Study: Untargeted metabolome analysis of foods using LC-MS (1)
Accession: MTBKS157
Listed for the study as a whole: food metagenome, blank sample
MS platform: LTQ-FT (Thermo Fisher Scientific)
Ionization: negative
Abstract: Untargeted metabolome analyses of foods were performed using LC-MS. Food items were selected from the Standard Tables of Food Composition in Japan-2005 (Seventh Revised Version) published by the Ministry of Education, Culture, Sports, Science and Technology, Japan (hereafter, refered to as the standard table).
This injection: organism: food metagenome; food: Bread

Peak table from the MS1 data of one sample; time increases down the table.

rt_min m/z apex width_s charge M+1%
13.40 847.071 1.2e4 13 - -
13.40 615.794 1.2e4 15 - -
13.40 481.137 1.2e4 15 - -
13.40 480.495 1.2e4 17 - -
13.40 517.349 1.2e4 15 - -
13.40 519.214 1.1e4 20 2 77
13.40 518.840 1.1e4 15 - -
13.40 1354.013 1.1e4 11 - -
13.40 1343.906 1.0e4 15 - -
13.40 733.203 1.0e4 15 - -
13.40 394.606 9.9e3 17 - -
13.40 1348.939 9.2e3 17 - -
13.40 920.743 9.1e3 12 - -
13.40 611.610 8.7e3 15 - -
13.40 966.129 8.7e3 24 - -
13.40 869.279 8.7e3 9 - -
13.40 518.965 8.3e3 13 1 53
13.40 690.208 8.2e3 13 3 154
13.40 845.083 8.1e3 17 - -
13.40 957.140 8.1e3 15 - -
13.40 953.742 7.9e3 15 - -
13.40 750.993 7.6e3 15 - -
13.40 483.722 7.6e3 22 - -
13.40 518.716 7.3e3 17 - -
13.40 480.709 7.0e3 13 - -
13.40 562.515 6.9e3 15 - -
13.40 518.467 6.7e3 20 - -
13.40 613.695 6.6e3 22 2 85
13.40 480.174 6.6e3 17 - -
13.40 518.342 6.4e3 17 - -
13.40 927.285 6.3e3 17 - -
13.40 519.589 6.3e3 13 - -
13.44 603.150 4.3e4 11 - -
13.44 677.215 4.2e4 9 - -
13.44 1169.342 3.6e4 12 1 42
13.44 369.140 3.5e4 9 - -
13.44 759.220 3.3e4 9 1 38
13.44 415.146 2.9e4 11 - -
13.44 850.262 2.8e4 9 - -
13.44 713.213 2.4e4 7 - -
